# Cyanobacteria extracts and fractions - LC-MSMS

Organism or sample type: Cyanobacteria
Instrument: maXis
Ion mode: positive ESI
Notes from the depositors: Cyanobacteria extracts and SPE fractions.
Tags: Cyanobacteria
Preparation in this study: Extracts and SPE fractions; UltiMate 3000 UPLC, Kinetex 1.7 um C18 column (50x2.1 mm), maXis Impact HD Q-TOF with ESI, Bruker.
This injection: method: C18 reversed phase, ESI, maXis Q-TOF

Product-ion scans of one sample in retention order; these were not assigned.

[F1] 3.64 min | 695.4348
MZ: 695.4365; 693.1389; 562.8434; 514.3495; 513.3376; 133.9418; 90.9442
Abund: 100; 5; 5; 5; 21; 5; 7

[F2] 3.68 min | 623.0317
MZ: 623.0316; 558.0159; 541.0071; 540.0037; 477.9851; 475.9902; 457.9771; 455.9816; 415.9668; 413.9707; 395.9589; 393.9625; 373.9549; 351.9512; 331.9421; 291.9253; 290.9141; 289.9283; 269.9226
Abund: 100; 26; 10; 80; 29; 16; 5; 15; 12; 12; 4; 18; 4; 7; 9; 3; 4; 5; 4

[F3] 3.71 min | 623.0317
MZ: 623.0314; 558.0156; 541.0067; 540.0042; 478.9867; 477.9851; 475.9904; 457.9800; 455.9836; 415.9667; 413.9704; 393.9640; 353.9444; 351.9511; 331.9427; 329.9490; 289.9301; 269.9244; 125.9639
Abund: 100; 28; 10; 85; 4; 30; 19; 4; 16; 12; 12; 18; 4; 5; 11; 4; 7; 4; 4

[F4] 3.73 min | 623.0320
MZ: 623.0317; 558.0146; 541.0068; 540.0038; 478.9823; 477.9853; 475.9895; 457.9793; 455.9819; 415.9659; 413.9695; 393.9633; 373.9553; 353.9467; 351.9517; 331.9431; 329.9473; 289.9303; 269.9230
Abund: 100; 28; 9; 89; 4; 34; 21; 5; 18; 12; 12; 21; 4; 4; 7; 11; 4; 5; 5

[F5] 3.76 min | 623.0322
MZ: 623.0322; 558.0157; 541.0063; 540.0041; 477.9858; 475.9893; 457.9798; 455.9821; 415.9663; 413.9695; 393.9627; 351.9506; 331.9436; 289.9302; 269.9217
Abund: 100; 24; 9; 84; 31; 17; 6; 16; 10; 12; 21; 7; 9; 6; 4

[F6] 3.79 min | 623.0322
MZ: 623.0320; 559.0192; 558.0152; 541.0078; 540.0041; 478.9847; 477.9855; 475.9890; 457.9780; 455.9819; 415.9659; 413.9716; 393.9623; 373.9529; 353.9457; 351.9510; 333.9383; 331.9430; 311.9363; 290.9146; 289.9302; 269.9202
Abund: 100; 4; 29; 10; 92; 4; 33; 19; 7; 16; 13; 13; 20; 4; 4; 7; 4; 11; 4; 4; 7; 4

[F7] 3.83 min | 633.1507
MZ: 633.1513; 378.9198
Abund: 100; 3

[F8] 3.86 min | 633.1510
MZ: 633.1509; 622.0368; 418.9333; 328.1559
Abund: 100; 10; 6; 5

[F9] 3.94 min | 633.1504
MZ: 633.1478; 460.8640; 226.9327; 218.8997
Abund: 100; 4; 4; 4

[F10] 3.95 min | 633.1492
MZ: 633.1468; 631.1698; 622.0238; 389.8528
Abund: 100; 8; 6; 4

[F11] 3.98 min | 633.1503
MZ: 633.1503; 461.2255; 412.8198; 214.8935; 153.0481
Abund: 100; 4; 4; 5; 4

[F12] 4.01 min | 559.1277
MZ: 559.1288; 480.9717; 454.1474; 442.8558
Abund: 100; 4; 4; 4

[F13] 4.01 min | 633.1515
MZ: 633.1501; 221.9281
Abund: 100; 4

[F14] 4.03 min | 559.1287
MZ: 559.1296; 387.9630; 288.9052
Abund: 100; 3; 3

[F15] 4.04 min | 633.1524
MZ: 633.1518; 631.1668; 498.4834; 305.0582
Abund: 100; 5; 4; 4

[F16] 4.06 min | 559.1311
MZ: 559.1277; 462.8457; 461.2916; 445.8523; 438.9640; 412.9284; 384.9029; 251.0681; 136.8937
Abund: 100; 3; 3; 3; 4; 3; 3; 3; 3

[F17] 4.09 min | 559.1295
MZ: 559.1295; 355.0572; 274.9092; 202.0876
Abund: 100; 3; 3; 3

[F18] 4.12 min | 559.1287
MZ: 559.1314; 475.8828; 334.8995
Abund: 100; 3; 4

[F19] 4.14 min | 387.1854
MZ: 332.1217; 331.2057; 331.1199; 275.0536; 231.0611; 225.0269; 204.9109; 193.0057; 176.9958; 176.0011; 174.9927; 164.8947; 129.0442
Abund: 6; 5; 51; 12; 8; 9; 4; 5; 6; 12; 100; 5; 6

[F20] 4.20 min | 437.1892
MZ: 437.1879; 367.1818; 303.1046; 188.8993
Abund: 100; 5; 5; 7

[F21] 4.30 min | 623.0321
MZ: 623.0318; 558.0142; 541.0059; 540.0036; 478.9843; 477.9845; 475.9894; 457.9777; 455.9817; 415.9674; 413.9695; 395.9594; 393.9632; 353.9463; 351.9510; 331.9428; 329.9474; 290.9147; 289.9304; 269.9231
Abund: 100; 29; 9; 89; 5; 35; 18; 6; 19; 11; 13; 4; 19; 4; 7; 8; 4; 4; 7; 4

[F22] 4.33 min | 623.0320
MZ: 623.0315; 558.0146; 541.0054; 540.0040; 477.9850; 475.9893; 457.9797; 455.9821; 415.9655; 413.9701; 393.9623; 353.9459; 351.9495; 331.9428; 290.9148; 289.9304
Abund: 100; 27; 10; 86; 32; 18; 6; 15; 10; 12; 19; 4; 6; 9; 4; 6

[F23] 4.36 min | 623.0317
MZ: 623.0321; 558.0146; 541.0057; 540.0041; 477.9850; 475.9892; 457.9781; 455.9834; 415.9649; 413.9694; 395.9590; 393.9638; 373.9563; 351.9496; 331.9433; 289.9302
Abund: 100; 26; 10; 87; 33; 19; 5; 17; 12; 14; 4; 20; 4; 6; 9; 6

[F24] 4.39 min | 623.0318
MZ: 623.0316; 558.0143; 541.0071; 540.0036; 478.9838; 477.9849; 475.9896; 457.9771; 455.9819; 415.9653; 413.9695; 393.9630; 373.9566; 353.9468; 351.9510; 333.9394; 331.9430; 291.9267; 290.9149; 289.9297; 287.9340
Abund: 100; 29; 9; 83; 4; 31; 20; 5; 15; 11; 13; 19; 4; 4; 7; 4; 9; 4; 4; 5; 4

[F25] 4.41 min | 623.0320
MZ: 623.0315; 558.0159; 541.0057; 540.0035; 478.9834; 477.9846; 475.9890; 457.9785; 455.9828; 415.9652; 413.9691; 393.9636; 353.9449; 351.9503; 331.9424; 290.9149; 289.9299; 269.9220
Abund: 100; 27; 9; 84; 5; 32; 22; 6; 16; 13; 13; 20; 4; 7; 10; 4; 6; 4

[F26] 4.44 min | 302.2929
MZ: 302.2918; 285.2866; 284.2808; 232.9488; 224.9172; 183.0924; 165.9544; 158.9016; 129.0395; 121.0371; 119.0541; 106.0561; 102.0591; 88.0423
Abund: 100; 2; 17; 2; 2; 2; 3; 2; 2; 3; 2; 10; 5; 10

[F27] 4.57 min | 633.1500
MZ: 633.1506; 622.0342; 564.9598; 223.0483
Abund: 100; 6; 4; 4

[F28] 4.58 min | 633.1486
MZ: 633.1508; 631.3994; 574.2916; 356.0584; 354.8874; 288.8857
Abund: 100; 4; 4; 5; 4; 5

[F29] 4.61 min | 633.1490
MZ: 633.1508; 394.9056
Abund: 100; 4

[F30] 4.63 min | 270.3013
MZ: 270.3011; 229.1342; 223.0510; 188.8975; 187.2053; 186.2002; 184.1835; 160.8993; 130.9723; 102.0963; 100.0793; 85.0670; 80.9133
Abund: 100; 1; 1; 1; 3; 32; 1; 1; 2; 2; 1; 2; 1

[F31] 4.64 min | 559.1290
MZ: 559.1293; 412.3831; 294.8647; 181.9125
Abund: 100; 4; 4; 4

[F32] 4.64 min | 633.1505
MZ: 633.1508; 276.2561
Abund: 100; 4

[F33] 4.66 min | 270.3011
MZ: 270.3008; 188.8968; 187.2048; 186.2005; 184.1830; 132.9004; 102.0956
Abund: 100; 1; 3; 31; 4; 1; 3

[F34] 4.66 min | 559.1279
MZ: 559.1296; 452.5887; 356.8450; 220.9119
Abund: 100; 4; 4; 4

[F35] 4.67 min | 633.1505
MZ: 633.1504; 622.0245; 324.2738; 312.8422; 284.0561
Abund: 100; 4; 4; 4; 5

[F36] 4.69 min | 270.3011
MZ: 270.3009; 226.2320; 187.2042; 186.2002; 185.1907; 184.1845; 179.0647; 171.9385; 160.9009; 158.9049; 143.0591; 132.8992; 130.9717; 114.0996; 102.0968; 100.0831; 85.0646
Abund: 100; 1; 4; 30; 1; 4; 1; 1; 1; 1; 1; 1; 1; 1; 3; 1; 1

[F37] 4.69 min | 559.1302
MZ: 559.1277; 340.6427
Abund: 100; 4

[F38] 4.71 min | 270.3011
MZ: 270.3009; 213.0995; 188.8962; 187.2084; 186.2003; 184.1803; 176.9962; 148.9845; 146.0077; 132.9013; 115.9743; 102.0976; 100.0451; 97.9594; 84.9264
Abund: 100; 1; 1; 3; 33; 1; 1; 1; 1; 1; 1; 2; 1; 1; 1

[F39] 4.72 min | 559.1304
MZ: 559.1292; 432.9555; 386.8298; 326.8975
Abund: 100; 4; 4; 4

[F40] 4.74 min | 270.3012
MZ: 270.3018; 224.9152; 187.2054; 186.2001; 184.1857; 158.1639; 140.8934; 132.9025; 130.9733; 100.0810
Abund: 100; 2; 3; 24; 6; 4; 2; 2; 2; 2
